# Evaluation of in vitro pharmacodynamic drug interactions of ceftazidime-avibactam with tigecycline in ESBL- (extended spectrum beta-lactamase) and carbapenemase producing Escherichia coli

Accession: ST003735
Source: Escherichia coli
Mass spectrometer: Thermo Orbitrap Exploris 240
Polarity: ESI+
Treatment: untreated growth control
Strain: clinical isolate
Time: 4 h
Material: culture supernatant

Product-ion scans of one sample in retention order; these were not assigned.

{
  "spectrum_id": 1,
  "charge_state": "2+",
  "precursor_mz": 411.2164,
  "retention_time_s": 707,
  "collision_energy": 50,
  "mass": [86.0602,114.7128,127.0863,141.1022,143.0814,155.0818,171.0766,228.4104,255.1462,268.1288,275.1291,481.8680,497.2827,650.3182,667.3499,668.3512,781.9038],
  "y": [19,6,100,8,10,25,13,18,8,8,7,5,11,7,86,13,6]
}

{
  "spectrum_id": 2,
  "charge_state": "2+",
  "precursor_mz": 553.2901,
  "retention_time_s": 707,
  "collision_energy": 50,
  "mass": [115.2329,127.0868,129.1023,228.4070,228.4384,556.9449,667.3510,764.4022,821.4223],
  "y": [14,18,35,100,30,13,23,31,33]
}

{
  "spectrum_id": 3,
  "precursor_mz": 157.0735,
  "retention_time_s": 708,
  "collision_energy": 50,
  "mass": [83.0557,83.0608,84.0573,84.0634,93.0446,94.0479,95.0604,96.0636,110.0711,111.0750],
  "y": [2,7,2,14,3,10,3,8,25,100]
}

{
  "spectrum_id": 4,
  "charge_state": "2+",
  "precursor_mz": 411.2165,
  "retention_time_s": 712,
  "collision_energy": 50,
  "mass": [86.0602,115.0867,127.0865,135.7119,139.0883,140.0818,143.0817,152.0318,155.0815,157.9037,170.0424,171.0759,212.1397,223.5343,228.4136,255.1448,268.1294,311.1709,312.1686,396.1927,497.2833,554.3032,667.3516,668.3542,685.8042,747.1847],
  "y": [16,4,100,4,3,5,13,4,25,3,4,18,5,3,13,9,6,4,5,5,6,12,65,13,4,5]
}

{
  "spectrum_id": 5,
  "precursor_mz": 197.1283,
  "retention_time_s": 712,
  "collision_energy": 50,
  "mass": [62.8989,70.0651,84.0448,98.0597,113.0704,136.0760,152.1431,154.0854,197.1303],
  "y": [34,88,31,100,31,100,37,41,52]
}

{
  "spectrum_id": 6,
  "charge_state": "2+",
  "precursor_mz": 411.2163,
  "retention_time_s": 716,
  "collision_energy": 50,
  "mass": [86.0599,115.0869,127.0865,140.0816,141.1026,143.0816,152.0824,155.0813,158.0936,171.0764,177.0311,215.1139,228.4078,255.1466,268.1301,312.1652,339.1662,347.4955,396.1890,411.2194,497.2859,554.3076,633.3017,650.3246,667.3518,668.3503],
  "y": [24,7,100,3,3,11,3,22,4,18,3,4,20,7,4,5,4,3,4,6,8,9,3,6,83,13]
}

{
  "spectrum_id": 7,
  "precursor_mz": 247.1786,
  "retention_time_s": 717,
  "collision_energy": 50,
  "mass": [56.0495,72.0807,84.0807,85.0839,129.1023,130.1059,147.1131,148.1167,230.1577],
  "y": [3,3,100,71,4,4,3,3,5]
}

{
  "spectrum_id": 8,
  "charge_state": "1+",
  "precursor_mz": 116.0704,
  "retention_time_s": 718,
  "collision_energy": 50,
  "mass": [70.0650,116.0705],
  "y": [100,21]
}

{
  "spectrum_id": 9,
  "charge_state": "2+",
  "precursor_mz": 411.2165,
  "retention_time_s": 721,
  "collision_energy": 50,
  "mass": [86.0599,110.1012,120.7252,127.0865,141.1015,143.0814,155.0815,157.0594,158.0938,171.0761,175.1194,212.1390,228.4209,229.3094,255.1461,339.1687,554.3022,568.1871,650.3212,667.3519,668.3543,703.1154],
  "y": [29,4,4,100,4,9,28,3,6,19,5,5,12,4,11,5,7,3,6,76,13,4]
}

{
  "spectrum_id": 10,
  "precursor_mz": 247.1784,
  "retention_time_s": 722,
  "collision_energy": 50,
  "mass": [56.0494,72.0807,84.0807,85.0840,129.1023,130.1059,147.1127,148.1168,230.1579],
  "y": [3,2,100,70,4,5,3,2,6]
}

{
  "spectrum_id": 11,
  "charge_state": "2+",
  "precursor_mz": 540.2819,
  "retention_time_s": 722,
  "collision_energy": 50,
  "mass": [166.6766,228.4002,228.4327,642.4999],
  "y": [15,77,100,15]
}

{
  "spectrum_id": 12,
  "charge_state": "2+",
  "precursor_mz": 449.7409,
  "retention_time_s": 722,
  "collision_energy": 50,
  "mass": [112.0873,115.0867,120.0814,157.1088,175.9077,228.4176,286.1486,303.1786,387.2309,629.4174,744.5385],
  "y": [11,8,9,13,6,100,8,11,7,6,7]
}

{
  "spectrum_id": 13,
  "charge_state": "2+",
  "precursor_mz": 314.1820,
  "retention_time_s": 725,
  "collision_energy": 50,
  "mass": [70.0650,84.0810,86.0965,94.9369,108.5710,115.0881,139.0871,167.0811,228.4282,268.2314,335.4471,376.6227,402.2447,456.0009,456.8494],
  "y": [61,41,76,28,30,29,86,47,100,27,28,27,81,31,33]
}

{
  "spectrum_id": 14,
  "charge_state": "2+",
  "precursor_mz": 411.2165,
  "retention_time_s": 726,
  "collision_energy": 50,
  "mass": [86.0598,97.6687,127.0866,143.7231,155.0816,171.0767,204.2750,228.4041,228.4366,255.1445,340.9345,364.4133,497.2849,554.3022,650.3399,667.3494],
  "y": [19,12,98,12,36,16,12,100,60,13,13,14,14,14,13,84]
}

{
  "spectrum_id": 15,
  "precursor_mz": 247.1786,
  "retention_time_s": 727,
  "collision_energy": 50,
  "mass": [56.0494,70.0650,72.0807,84.0807,85.0840,129.1022,130.1061,131.0897,147.1127,148.1169,230.1578],
  "y": [3,3,2,100,70,4,4,2,3,2,6]
}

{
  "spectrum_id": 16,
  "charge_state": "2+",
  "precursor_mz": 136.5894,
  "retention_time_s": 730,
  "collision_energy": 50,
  "mass": [60.0555,70.0650,71.0493,71.0684,91.0542,116.0708,130.0976,130.9814,158.0922,175.1191,182.2580,228.3959,228.4281],
  "y": [13,100,2,3,7,6,3,2,3,16,2,6,17]
}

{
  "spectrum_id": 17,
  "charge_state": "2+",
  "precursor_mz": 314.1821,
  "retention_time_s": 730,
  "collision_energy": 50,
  "mass": [70.0651,84.0807,86.0967,95.0603,139.0867,167.0815,192.3241,197.1028,202.9480,209.0926,228.4099,402.2483,472.8829,579.9405],
  "y": [63,78,75,24,100,60,22,37,23,44,81,38,26,30]
}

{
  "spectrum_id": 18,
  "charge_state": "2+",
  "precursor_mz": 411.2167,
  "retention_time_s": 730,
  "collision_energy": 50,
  "mass": [86.0603,104.3102,127.0872,215.2096,228.4315],
  "y": [39,29,50,28,100]
}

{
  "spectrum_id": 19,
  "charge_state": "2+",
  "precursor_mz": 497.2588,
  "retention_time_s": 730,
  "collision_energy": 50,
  "mass": [127.0868,136.4811,154.2153,212.9021,228.4118,827.7596],
  "y": [54,34,34,31,100,37]
}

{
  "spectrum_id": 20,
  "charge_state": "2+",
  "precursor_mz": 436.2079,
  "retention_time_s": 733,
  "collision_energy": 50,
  "mass": [127.0863,155.0818,175.1189,220.1078,228.4177,238.1191,247.5640,255.1466,329.1958,513.2793,570.2977,571.3138,580.2936,653.3362],
  "y": [96,36,16,11,100,12,12,22,12,24,93,17,13,49]
}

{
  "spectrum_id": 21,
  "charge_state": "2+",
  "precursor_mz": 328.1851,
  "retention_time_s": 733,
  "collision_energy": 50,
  "mass": [70.0650,71.0494,72.0808,84.0446,88.9618,112.0874,115.0867,117.4449,132.2876,181.0977,209.0923,228.3989,228.4289,328.1848,388.2302,464.2429],
  "y": [100,12,49,35,9,16,13,8,9,14,11,20,58,12,26,14]
}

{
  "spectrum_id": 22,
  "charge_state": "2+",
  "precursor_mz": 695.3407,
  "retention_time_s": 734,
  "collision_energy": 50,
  "mass": [155.0810,171.0767,187.1069,197.1033,228.4075,228.4388,246.7083,300.1223,454.2315,487.7793,513.2451,609.9279,908.4531,936.4595,1276.5364],
  "y": [18,20,27,17,100,29,11,13,19,15,17,14,21,18,12]
}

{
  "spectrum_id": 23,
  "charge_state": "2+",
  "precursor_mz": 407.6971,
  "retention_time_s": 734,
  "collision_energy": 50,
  "mass": [116.6243,129.1021,228.4091,228.4399,282.9765],
  "y": [12,33,100,28,13]
}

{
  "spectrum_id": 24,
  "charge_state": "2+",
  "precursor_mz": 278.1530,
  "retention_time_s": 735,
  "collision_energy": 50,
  "mass": [61.0105,70.0652,70.9949,77.1593,78.8362,84.0807,104.0530,129.1021,130.0857,147.1127,156.2070,158.4982,159.9548,175.1202,176.4223,228.4179,244.3615],
  "y": [21,20,9,9,8,100,18,27,12,14,9,9,8,9,10,74,8]
}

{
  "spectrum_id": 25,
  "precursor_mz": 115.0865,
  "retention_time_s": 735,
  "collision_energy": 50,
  "mass": [44.0494,70.0650,104.0398,115.0872],
  "y": [4,100,3,10]
}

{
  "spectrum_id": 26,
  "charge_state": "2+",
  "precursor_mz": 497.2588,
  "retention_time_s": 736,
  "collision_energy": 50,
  "mass": [129.1028,173.3296,228.4239,245.0644,966.9065],
  "y": [11,11,100,14,12]
}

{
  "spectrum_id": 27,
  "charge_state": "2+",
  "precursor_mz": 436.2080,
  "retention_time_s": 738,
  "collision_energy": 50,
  "mass": [111.9897,127.0867,148.0809,153.1027,155.0808,228.4247,238.1192,255.1467,418.3690,513.2832,552.2878,570.3007,650.1263,653.3356],
  "y": [14,100,17,16,28,21,19,16,16,37,15,88,17,44]
}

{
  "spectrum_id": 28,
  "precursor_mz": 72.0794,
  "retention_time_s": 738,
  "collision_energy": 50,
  "mass": [55.0542,57.0572,72.0807],
  "y": [100,13,96]
}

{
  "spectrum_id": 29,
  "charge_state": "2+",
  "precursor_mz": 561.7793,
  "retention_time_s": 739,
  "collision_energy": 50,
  "mass": [121.0500,127.1874,129.1025,161.0672,187.1075,228.4061,228.4379,245.6177,412.6242,669.3289,1114.6055],
  "y": [12,12,27,11,18,100,36,12,16,23,14]
}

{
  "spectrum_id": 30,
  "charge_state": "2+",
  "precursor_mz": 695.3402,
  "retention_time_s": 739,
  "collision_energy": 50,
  "mass": [155.0818,171.0764,187.1081,197.1037,198.7493,214.1305,228.4035,228.4360,244.1327,268.1269,279.9812,300.1183,365.4699,454.2291,485.2462,513.2449,669.3253,721.3644,766.3862,793.3487,908.4715,936.4537,1176.5808,1203.5851],
  "y": [23,28,29,21,8,14,100,56,8,9,8,15,8,20,14,18,20,13,9,9,17,28,9,14]
}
